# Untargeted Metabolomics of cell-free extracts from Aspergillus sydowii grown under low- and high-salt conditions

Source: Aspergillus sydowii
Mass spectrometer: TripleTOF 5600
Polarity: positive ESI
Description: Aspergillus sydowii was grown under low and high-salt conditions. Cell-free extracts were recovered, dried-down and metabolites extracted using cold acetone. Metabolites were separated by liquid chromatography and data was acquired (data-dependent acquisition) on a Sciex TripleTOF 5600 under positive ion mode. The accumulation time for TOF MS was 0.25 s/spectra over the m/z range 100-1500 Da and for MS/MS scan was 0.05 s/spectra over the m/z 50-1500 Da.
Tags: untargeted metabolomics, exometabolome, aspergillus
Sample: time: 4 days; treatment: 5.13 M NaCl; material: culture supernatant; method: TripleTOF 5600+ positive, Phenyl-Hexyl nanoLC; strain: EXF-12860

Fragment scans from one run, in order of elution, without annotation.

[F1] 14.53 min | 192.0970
192.1005 (100) 183.0912 (3) 176.9823 (1) 175.1239 (2) 174.0977 (20) 174.0446 (1) 168.0569 (1) 150.9482 (2) 150.0482 (2) 146.9746 (6) 146.0972 (3) 146.0008 (3) 145.9597 (2) 143.0620 (3) 136.0785 (1) 134.0652 (9) 133.0658 (4) 132.0879 (2) 131.9513 (1) 122.9991 (5) 122.0616 (1) 105.9554 (1) 105.9314 (1) 102.9855 (2) 71.0505 (1)

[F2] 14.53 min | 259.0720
241.1383 (7) 241.1262 (13) 241.0893 (28) 241.0769 (4) 241.0562 (52) 231.1576 (9) 231.1068 (13) 223.1453 (6) 223.1275 (8) 223.0576 (11) 218.0200 (31) 217.8676 (8) 217.0510 (6) 213.1073 (19) 213.0857 (9) 213.0431 (7) 203.1453 (11) 199.0747 (9) 189.1290 (100) 185.1190 (25) 177.0969 (10) 177.0824 (5) 175.1110 (22) 171.1779 (17) 171.0810 (5) 159.0797 (50) 147.1194 (6) 147.0809 (23) 147.0064 (7) 139.0830 (4) 133.0638 (8) 131.0871 (5) 129.0548 (21) 113.1363 (5) 71.0487 (5) 59.0523 (18)

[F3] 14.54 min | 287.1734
287.1772 (100) 278.1317 (9) 270.1468 (80) 269.2225 (13) 269.2072 (13) 269.1882 (17) 269.1304 (41) 269.0827 (22) 269.0469 (45) 259.1992 (18) 259.1190 (16) 252.1665 (10) 252.1498 (14) 251.1721 (12) 241.1455 (12) 241.1277 (14) 241.0831 (18) 240.9864 (12) 227.1123 (21) 227.0916 (17) 227.0628 (15) 224.1447 (22) 215.1843 (15) 212.1299 (12) 210.1336 (10) 202.0955 (12) 199.1752 (35) 199.1608 (22) 199.1386 (11) 139.1444 (22) 132.1004 (10) 113.0597 (12) 111.1157 (85) 86.0945 (17) 83.0882 (12) 69.0727 (13)

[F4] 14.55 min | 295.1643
295.1649 (100) 277.2231 (1) 277.2068 (1) 277.1919 (1) 277.1539 (14) 277.0787 (1) 277.0564 (1) 277.0317 (1) 267.1343 (4) 249.1718 (2) 249.1555 (13) 249.0984 (2) 249.0072 (1) 237.1374 (1) 231.1454 (3) 231.0866 (1) 231.0737 (2) 221.1782 (2) 207.1642 (1) 207.0325 (2) 189.0890 (1) 182.0672 (1) 181.1084 (1) 181.0932 (1) 180.0948 (1) 180.0857 (2) 179.0774 (1) 165.1022 (3) 165.0872 (1) 161.1303 (1) 138.0991 (1) 133.0844 (1) 127.0666 (1) 123.1147 (1) 89.0613 (1)

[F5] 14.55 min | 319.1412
319.1450 (19) 301.1362 (3) 273.1334 (85) 261.1595 (100) 255.1268 (4) 233.1650 (12) 206.0573 (3) 205.0726 (26) 188.1416 (6) 188.0423 (13) 178.0612 (3) 160.0439 (6) 120.0776 (7)

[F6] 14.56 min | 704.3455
557.3149 (11) 557.2747 (38) 451.2227 (4) 444.1864 (18) 444.1611 (6) 444.1165 (6) 443.1745 (6) 400.1721 (8) 332.1260 (3) 261.1597 (100) 233.1679 (19) 214.1285 (12) 142.0842 (45) 114.0896 (8)

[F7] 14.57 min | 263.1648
263.1672 (100) 261.1605 (1) 235.1817 (9) 235.1696 (16) 233.1664 (4) 227.1029 (2) 218.1637 (2) 218.1465 (2) 190.1449 (5) 188.1409 (7) 149.0735 (3) 139.0390 (14) 122.0937 (1) 121.0844 (5) 120.0829 (5) 120.0785 (2)

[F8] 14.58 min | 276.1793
276.1802 (93) 258.1844 (13) 258.1689 (41) 258.1477 (4) 258.1010 (16) 240.1614 (4) 235.0185 (5) 230.1172 (6) 223.1211 (9) 217.1802 (6) 216.8611 (4) 202.2349 (5) 202.1110 (32) 199.1628 (5) 189.9883 (9) 188.9823 (6) 184.1000 (18) 174.1093 (14) 158.9718 (5) 146.1180 (100) 142.0834 (8) 131.0664 (5) 116.0286 (7) 111.1196 (3) 103.0759 (3)

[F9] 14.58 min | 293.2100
293.2127 (100) 275.2055 (47) 275.1728 (9) 275.1377 (11) 261.1566 (7) 257.1999 (11) 257.1840 (11) 252.0354 (5) 247.2138 (5) 247.1905 (6) 247.1524 (6) 247.1333 (21) 239.1853 (22) 235.1642 (6) 235.0986 (9) 231.1628 (5) 229.1457 (12) 211.1584 (4) 205.1273 (8) 188.9852 (3) 179.1076 (3) 178.9851 (4) 177.1239 (8) 173.0949 (4) 169.1206 (3) 165.0909 (4) 159.1245 (3) 159.1124 (4) 151.1106 (16) 149.0898 (3) 145.1012 (3) 139.1119 (8) 137.0991 (3) 137.0647 (3) 133.1049 (4) 123.0849 (7)

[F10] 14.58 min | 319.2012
273.1361 (37) 261.1606 (100) 233.1675 (11) 205.0749 (10) 188.1425 (4) 188.0453 (7) 120.0804 (4)

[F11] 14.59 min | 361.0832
361.0857 (33) 343.1696 (6) 343.1519 (6) 343.0551 (3) 333.1044 (5) 333.0768 (3) 317.0974 (4) 315.1624 (4) 315.0817 (100) 303.0431 (4) 289.2542 (3) 274.2801 (6)

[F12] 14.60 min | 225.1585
225.1620 (100) 211.0102 (1) 209.0327 (29) 207.1435 (22) 207.1111 (2) 207.0947 (2) 207.0740 (2) 207.0566 (4) 197.0789 (3) 195.1540 (1) 193.0586 (1) 189.1649 (4) 184.0027 (1) 183.9622 (3) 181.1470 (1) 181.1319 (3) 181.0700 (2) 179.1670 (2) 179.1185 (10) 179.1001 (2) 179.0669 (4) 179.0332 (2) 169.0979 (17) 165.0899 (2) 161.1273 (2) 161.0966 (1) 155.0768 (2) 151.1243 (1) 151.0358 (8) 143.0063 (2) 140.0532 (1) 133.1049 (4) 133.0596 (3) 111.0556 (2) 94.0322 (2) 86.0976 (5)

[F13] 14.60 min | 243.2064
243.2086 (37) 226.2099 (10) 226.1790 (100) 225.1869 (4) 225.1789 (7) 225.1480 (6) 225.1209 (15) 225.0938 (8) 208.1930 (4) 208.1710 (23) 207.1030 (13) 201.9901 (3) 201.1759 (12) 197.1470 (3) 197.1330 (7) 197.1136 (4) 197.0339 (4) 189.0925 (7) 180.1746 (4) 173.0577 (3) 163.1460 (4) 155.1428 (7) 143.9596 (4) 103.0747 (4) 85.1005 (5) 71.0852 (8) 57.0729 (5)

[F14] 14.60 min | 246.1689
246.1684 (45) 228.2302 (12) 228.1577 (11) 228.1285 (8) 228.0968 (7) 211.1362 (3) 204.9990 (8) 200.1658 (100) 200.1205 (13) 132.1050 (13) 86.0979 (8) 83.0874 (3)

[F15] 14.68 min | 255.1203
255.1192 (100) 238.1785 (9) 237.2234 (3) 237.1886 (3) 237.1533 (7) 237.1317 (4) 237.1046 (22) 237.0528 (4) 237.0083 (3) 227.2114 (4) 219.2053 (2) 219.1408 (4) 214.0385 (6) 211.1307 (2) 210.1853 (5) 209.1502 (3) 209.1216 (4) 209.0811 (6) 209.0381 (2) 196.9457 (3) 195.1317 (4) 181.1108 (3) 179.0716 (3) 177.1229 (2) 173.1355 (5) 159.1187 (3) 153.1221 (3) 149.0574 (8) 131.0922 (4) 125.0957 (2) 121.1014 (3) 111.1191 (3) 109.0994 (2) 97.0981 (2) 83.0882 (3) 57.0701 (2)

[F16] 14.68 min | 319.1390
319.1394 (44) 301.1270 (4) 273.1352 (100) 220.1283 (6) 217.0737 (4) 188.0441 (19) 160.0508 (7)

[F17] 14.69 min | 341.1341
323.2290 (42) 323.1949 (93) 323.1470 (54) 323.0895 (48) 323.0637 (45) 323.0354 (93) 313.0345 (41) 311.1334 (100) 305.2482 (52) 305.1783 (70) 295.1589 (40) 295.1195 (69) 295.0919 (72) 295.0577 (29) 287.1698 (68) 281.1200 (50) 281.1006 (56) 279.1097 (45) 267.0758 (33) 253.1826 (32) 253.0821 (64) 251.1008 (50) 227.1029 (35) 225.0579 (40) 217.0774 (29) 212.0440 (78) 209.0969 (29) 199.0473 (42) 187.0728 (64) 175.0722 (49) 167.0724 (56) 161.0571 (40) 153.0897 (29) 143.0908 (32) 137.0632 (55) 133.0679 (54)

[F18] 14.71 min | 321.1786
304.1593 (20) 303.2285 (24) 303.2001 (16) 303.1875 (53) 303.1586 (23) 303.1255 (25) 303.0800 (16) 303.0591 (23) 276.1650 (37) 275.1210 (28) 275.1062 (11) 275.0845 (11) 261.1191 (11) 260.0999 (15) 259.1632 (18) 258.1263 (14) 233.1891 (10) 229.1482 (49) 218.1169 (13) 216.1179 (23) 211.1452 (13) 205.0830 (10) 201.1249 (13) 190.0925 (9) 183.0920 (12) 177.0939 (12) 168.0953 (10) 166.0865 (100) 162.0898 (56) 156.1035 (30) 151.1066 (8) 128.1155 (29) 128.1052 (72) 123.1256 (20) 120.0801 (63) 86.0921 (10)

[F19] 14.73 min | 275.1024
257.1868 (27) 257.1580 (5) 257.0928 (54) 257.0434 (8) 247.1158 (45) 247.0901 (5) 239.0653 (13) 234.0193 (29) 233.1021 (6) 229.1941 (7) 229.0962 (100) 229.0461 (7) 212.0687 (6) 211.0880 (31) 211.0334 (10) 205.0981 (6) 201.1170 (10) 192.9872 (11) 190.0280 (14) 188.9847 (30) 188.0783 (20) 188.0650 (15) 188.0188 (17) 186.9802 (11) 185.1034 (6) 183.0672 (6) 169.0931 (16) 163.1191 (6) 161.1286 (7) 159.1112 (7) 159.0921 (11) 155.1085 (8) 151.0404 (37) 146.9679 (5) 130.0654 (59) 123.1143 (7)

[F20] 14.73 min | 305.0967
289.7666 (4) 287.2396 (7) 287.1779 (14) 287.1404 (4) 287.0935 (4) 287.0645 (4) 277.1078 (5) 269.1989 (3) 259.1668 (11) 259.1517 (5) 259.1064 (100) 259.0620 (3) 251.1626 (7) 243.0553 (3) 241.1537 (3) 236.0264 (5) 236.0048 (3) 235.0077 (7) 231.1070 (4) 220.9998 (9) 215.1215 (6) 215.1115 (8) 213.1405 (4) 212.1128 (6) 211.1128 (5) 199.0766 (4) 189.1310 (9) 189.1156 (11) 170.0789 (3) 158.9801 (3) 158.1162 (3) 156.0569 (7) 155.0422 (4) 141.0388 (6)

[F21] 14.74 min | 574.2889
574.2856 (100) 386.1774 (2) 360.1669 (71) 320.1239 (6) 298.2057 (3) 255.1494 (3) 216.1211 (25) 159.0643 (10) 123.1113 (3)

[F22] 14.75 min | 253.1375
235.2124 (16) 235.1708 (69) 235.1475 (26) 235.1344 (61) 235.1009 (17) 235.0663 (92) 235.0263 (22) 225.0769 (25) 217.1561 (49) 212.0392 (9) 211.0549 (8) 207.1527 (15) 207.1339 (100) 207.0714 (27) 207.0622 (9) 206.1359 (10) 199.1485 (17) 197.1198 (79) 194.0582 (8) 191.1443 (23) 189.1655 (17) 189.1291 (17) 181.0937 (8) 179.0927 (24) 177.0544 (14) 171.1200 (7) 167.1160 (7) 165.0877 (24) 159.1167 (24) 155.1092 (9) 147.1174 (7) 143.0850 (10) 141.0551 (8) 139.0740 (8) 135.0847 (11) 133.1031 (23)

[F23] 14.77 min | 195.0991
195.0969 (100) 180.0955 (2) 178.0753 (2) 177.1619 (25) 177.1258 (5) 177.0897 (21) 177.0734 (4) 177.0616 (6) 167.1110 (2) 167.0700 (6) 163.0757 (2) 163.0388 (2) 162.0477 (3) 159.1165 (5) 153.0598 (3) 152.9449 (2) 149.1385 (3) 149.0955 (3) 149.0604 (18) 149.0448 (3) 149.0176 (8) 145.1016 (2) 139.0724 (2) 137.0629 (4) 135.1171 (8) 127.0356 (1) 125.0207 (4) 123.0809 (12) 121.0989 (4) 121.0665 (2) 121.0055 (3) 107.0848 (2) 93.0687 (2) 89.0585 (2) 73.0318 (6) 67.0540 (1)

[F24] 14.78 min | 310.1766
293.1943 (12) 292.1946 (11) 247.1163 (29) 217.1496 (9) 207.1165 (6) 194.1610 (4) 181.0492 (4) 179.1161 (5) 179.0813 (69) 165.0666 (5) 151.0862 (100) 109.0649 (3) 101.0590 (7) 94.0302 (11)

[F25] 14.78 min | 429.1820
429.1848 (100) 411.2896 (4) 411.2137 (2) 411.1852 (2) 411.1122 (3) 393.1837 (2) 393.1320 (2) 387.1887 (7) 387.1736 (2) 384.2602 (2) 383.2340 (3) 383.2145 (3) 383.1944 (3) 383.1609 (6) 359.0431 (4) 359.0176 (3) 347.1884 (2) 341.0495 (2) 341.0193 (54) 337.2056 (2) 243.0693 (5) 243.0505 (5) 241.0589 (2) 239.1628 (2) 236.1142 (2) 213.0884 (8) 213.0567 (12) 199.1187 (42) 182.0931 (12) 171.1255 (2) 165.0929 (4) 157.0946 (8) 154.0921 (4) 149.0956 (4) 139.0878 (5) 137.0573 (3)

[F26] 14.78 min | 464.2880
464.2917 (100) 431.0880 (6) 343.0053 (11) 342.0248 (3) 341.0249 (5) 338.2142 (2) 303.0675 (7) 293.2015 (4) 136.0711 (3) 136.0593 (20)

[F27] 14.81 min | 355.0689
355.0736 (100) 337.2032 (4) 337.1519 (5) 337.1117 (3) 327.1402 (2) 319.1574 (1) 310.1765 (2) 309.0753 (4) 301.1377 (2) 291.1602 (2) 285.0104 (7) 281.0592 (15) 281.0432 (2) 279.1070 (1) 268.9686 (1) 267.0002 (35) 265.0252 (2) 247.0730 (2) 199.0055 (2) 183.0605 (1) 168.0225 (2) 73.0544 (2) 73.0465 (5)

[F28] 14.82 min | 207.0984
207.0945 (100) 198.1181 (3) 189.1597 (15) 189.1318 (13) 189.1207 (6) 189.0920 (56) 189.0506 (21) 179.1428 (4) 171.1177 (14) 167.0547 (3) 165.0479 (9) 165.0216 (5) 161.1305 (3) 160.9488 (5) 157.0629 (5) 153.0708 (3) 151.0752 (4) 149.0916 (5) 149.0521 (8) 149.0372 (6) 147.1095 (3) 147.0753 (4) 147.0445 (4) 145.0623 (4) 143.0849 (13) 133.0975 (4) 131.0545 (7) 130.9724 (7) 123.1122 (3) 119.0866 (5) 113.0612 (15) 107.0843 (3) 99.0364 (3) 97.0656 (3) 85.0689 (4) 75.0246 (3)

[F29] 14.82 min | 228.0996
228.1019 (100) 211.1269 (1) 210.1537 (1) 210.1164 (1) 200.1059 (2) 200.0736 (14) 186.9914 (5) 182.1274 (1) 182.0968 (15) 180.0794 (3) 168.0766 (1) 165.0820 (1) 165.0666 (1) 154.0685 (1) 152.0691 (5) 145.9586 (2) 142.9687 (3) 141.9632 (3) 140.9924 (2) 133.0975 (1) 133.0322 (3) 128.9513 (2) 126.0547 (1) 106.0640 (4) 57.0701 (1)

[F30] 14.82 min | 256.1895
256.1890 (3) 238.1779 (15) 228.1025 (100) 210.0910 (21) 182.0953 (17)

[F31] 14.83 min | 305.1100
305.1089 (100) 287.2682 (6) 287.1994 (10) 287.1831 (3) 287.1707 (2) 287.1121 (4) 275.0960 (3) 269.2235 (3) 269.1699 (8) 269.1078 (7) 263.8995 (3) 260.0443 (2) 259.1441 (4) 259.1197 (5) 259.1020 (12) 258.1401 (3) 251.1451 (4) 247.0622 (2) 247.0068 (2) 245.1576 (5) 245.0582 (3) 199.0805 (7) 192.1074 (5) 191.1084 (7) 189.1289 (19) 185.0558 (4) 181.0506 (12) 171.1021 (5) 169.1303 (3) 158.1145 (2) 155.0466 (13) 151.1195 (3) 151.0682 (7) 151.0375 (31) 141.0382 (11) 97.0102 (5)

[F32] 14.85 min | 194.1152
194.1174 (100) 176.1502 (3) 176.1192 (1) 176.1040 (3) 176.0814 (2) 175.9283 (1) 166.1259 (7) 161.0861 (4) 157.9990 (1) 152.9777 (1) 152.9659 (1) 150.1330 (1) 150.1236 (1) 148.1114 (19) 138.0562 (3) 133.0900 (1) 94.0703 (2) 82.0682 (4) 80.0482 (1) 78.0366 (1)

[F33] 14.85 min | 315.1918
297.2293 (4) 297.1878 (71) 297.1367 (7) 297.1002 (5) 287.2097 (13) 285.1994 (12) 281.0478 (21) 281.0301 (4) 279.2083 (7) 269.1893 (100) 269.1462 (3) 269.0942 (5) 265.0287 (6) 259.2363 (9) 259.2007 (7) 257.1829 (3) 255.2181 (3) 251.1863 (7) 241.1944 (23) 241.0853 (4) 227.2318 (11) 227.1754 (7) 225.0356 (6) 223.0636 (24) 207.0318 (16) 183.1135 (6) 180.0898 (4) 174.1176 (9) 167.1019 (4) 156.0993 (5) 156.0507 (4) 155.0811 (4) 145.1230 (5) 139.1124 (5) 132.1027 (7) 128.1085 (5)

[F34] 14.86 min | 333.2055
315.1950 (74) 315.1405 (3) 303.1962 (14) 297.2299 (3) 287.2002 (100) 273.2232 (9) 269.1955 (12) 259.2048 (24) 259.1070 (7) 257.1682 (5) 257.1523 (6) 255.2070 (6) 255.1080 (8) 227.1762 (5) 199.1428 (3) 198.1299 (4) 125.1249 (3) 116.0676 (9)

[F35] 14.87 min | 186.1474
169.1954 (96) 169.1209 (99) 168.1110 (8) 151.1098 (69) 145.1292 (5) 144.9600 (58) 143.9626 (5) 141.9619 (10) 140.9914 (8) 139.9605 (4) 133.1012 (31) 127.0093 (5) 126.9637 (5) 123.1164 (31) 116.9635 (5) 115.9608 (12) 114.9564 (11) 113.1320 (37) 107.0860 (14) 100.9745 (3) 100.9670 (7) 99.9627 (4) 99.1189 (46) 98.9811 (6) 98.9588 (3) 97.1057 (4) 93.0702 (10) 88.0748 (4) 85.1011 (100) 81.0718 (5) 71.0866 (63) 71.0506 (4) 69.0737 (4) 57.0719 (53) 55.0556 (3)

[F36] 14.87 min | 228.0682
228.0721 (11) 210.1551 (8) 210.1218 (12) 210.0680 (4) 210.0363 (7) 200.1237 (9) 200.1082 (5) 200.0740 (100) 193.0802 (7) 192.1168 (7) 191.9164 (4) 187.0399 (6) 187.0264 (5) 186.9996 (4) 186.9866 (22) 182.0993 (22) 182.0538 (5) 180.0708 (4) 171.9717 (13) 160.0825 (4) 158.9586 (4) 154.1328 (14) 154.0650 (14) 152.0741 (20) 145.9520 (5) 143.0000 (6) 141.9576 (21) 140.9862 (10) 140.9546 (5) 133.0307 (13) 128.9442 (4) 126.0590 (4) 124.0391 (4) 106.0662 (11) 85.1011 (5) 71.0858 (4)

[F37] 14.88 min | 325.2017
307.2183 (17) 307.1873 (98) 307.1592 (67) 307.0979 (57) 307.0724 (41) 307.0548 (27) 307.0244 (35) 297.1824 (34) 293.0847 (19) 290.1918 (42) 289.2528 (17) 289.1810 (82) 289.1549 (23) 284.0526 (29) 279.0692 (17) 271.1702 (18) 267.1720 (18) 267.0237 (16) 265.1319 (16) 261.1803 (42) 261.1573 (100) 247.1227 (27) 247.0731 (16) 240.0008 (23) 208.0858 (22) 197.9479 (14) 190.0913 (17) 190.0757 (14) 182.1208 (39) 181.1299 (20) 180.1091 (20) 180.0973 (27) 163.1081 (24) 153.0827 (15) 151.1061 (15) 121.1026 (14)

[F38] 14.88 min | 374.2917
358.0723 (100) 356.1948 (3) 356.0706 (9) 346.1602 (7) 338.2673 (20) 326.1001 (6) 321.2300 (3) 320.2589 (21) 284.0442 (8) 270.0000 (36) 268.9967 (20) 268.9841 (3) 267.9985 (11) 259.2104 (4) 256.1833 (4) 238.1808 (25) 216.1623 (24) 214.1556 (4) 214.1391 (5) 198.1488 (11) 198.0324 (3) 177.0556 (22) 125.0634 (3) 75.0440 (3) 74.0475 (5) 73.0469 (5)

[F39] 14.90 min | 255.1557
255.1556 (100) 237.2038 (2) 237.1720 (2) 237.1517 (2) 237.1143 (7) 237.0956 (2) 227.1242 (1) 219.1355 (6) 214.0395 (3) 213.1055 (4) 211.0869 (2) 209.1397 (1) 209.0898 (3) 201.1194 (1) 201.0659 (2) 199.1319 (1) 199.0527 (8) 197.1608 (1) 191.1531 (1) 181.1430 (1) 181.0853 (1) 177.1671 (1) 167.0445 (1) 163.0713 (1) 159.1254 (1) 159.1129 (1) 153.1201 (3) 135.1179 (1) 135.0791 (1) 131.0866 (1) 67.0555 (1)

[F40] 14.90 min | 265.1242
265.1214 (20) 248.0937 (10) 247.1879 (22) 247.1135 (62) 247.0919 (20) 247.0577 (17) 245.1775 (49) 237.1691 (12) 229.1055 (7) 223.9934 (7) 219.1552 (100) 219.0963 (7) 217.1372 (80) 205.0705 (53) 203.0986 (9) 179.0746 (10) 179.0503 (38) 177.1079 (22) 177.0885 (12) 175.1113 (68) 159.0798 (28) 155.0925 (10) 155.0782 (9) 150.0492 (20) 149.0747 (7) 147.1076 (7) 145.1044 (7) 145.0700 (25) 145.0618 (14) 143.0571 (15) 135.0572 (8) 131.0818 (7) 105.0320 (22) 103.0236 (8) 75.0252 (12) 69.0745 (8)
